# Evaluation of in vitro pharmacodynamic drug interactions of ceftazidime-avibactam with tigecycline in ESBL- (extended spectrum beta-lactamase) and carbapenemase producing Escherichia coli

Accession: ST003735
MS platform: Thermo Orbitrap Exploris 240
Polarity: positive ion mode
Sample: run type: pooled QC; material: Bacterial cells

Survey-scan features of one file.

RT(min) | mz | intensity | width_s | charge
4.82 | 538.2582 | 6.6e5 | 16 | -
4.83 | 72.0806 | 1.9e6 | 7 | -
4.83 | 263.1584 | 1.0e6 | 13 | -
4.83 | 481.2650 | 1.0e6 | 13 | -
4.83 | 346.2334 | 9.2e5 | 10 | -
4.83 | 245.1282 | 8.5e5 | 16 | -
4.83 | 248.1107 | 8.3e5 | 15 | -
4.83 | 152.0565 | 7.7e5 | 6 | -
4.83 | 267.1102 | 7.4e5 | 17 | -
4.83 | 264.1519 | 7.3e5 | 8 | -
4.83 | 263.0248 | 7.0e5 | 17 | -
4.83 | 157.0969 | 6.8e5 | 14 | -
4.83 | 452.2497 | 5.4e5 | 23 | -
4.85 | 228.4156 | 1.3e6 | 14 | -
4.85 | 122.0962 | 9.4e5 | 17 | -
4.85 | 120.0773 | 7.4e5 | 12 | -
4.86 | 509.2386 | 1.5e6 | 10 | -
4.86 | 263.1221 | 1.1e6 | 21 | -
4.86 | 471.2917 | 8.4e5 | 41 | -
4.86 | 263.1625 | 7.2e5 | 10 | -
4.86 | 352.1628 | 6.5e5 | 12 | -
4.86 | 285.0632 | 5.8e5 | 6 | -
4.88 | 247.1074 | 5.8e6 | 13 | -
4.88 | 610.3547 | 2.9e6 | 17 | 1
4.88 | 576.3381 | 2.1e6 | 18 | -
4.88 | 158.0962 | 1.7e6 | 8 | -
4.88 | 648.3106 | 9.9e5 | 14 | -
4.88 | 263.1182 | 8.2e5 | 18 | -
4.88 | 269.0892 | 7.7e5 | 5 | -
4.88 | 547.3520 | 5.6e5 | 12 | -
4.89 | 132.0981 | 4.2e6 | 5 | -
4.89 | 516.3384 | 2.3e6 | 16 | 1
4.89 | 263.1532 | 1.7e6 | 18 | -
4.89 | 214.0860 | 1.6e6 | 8 | -
4.89 | 132.1218 | 1.2e6 | 9 | -
4.91 | 408.2125 | 2.6e6 | 14 | 1
4.91 | 132.0807 | 2.2e6 | 8 | -
4.91 | 133.1077 | 1.4e6 | 4 | -
4.91 | 310.1733 | 1.2e6 | 10 | -
4.91 | 371.2647 | 1.1e6 | 9 | -
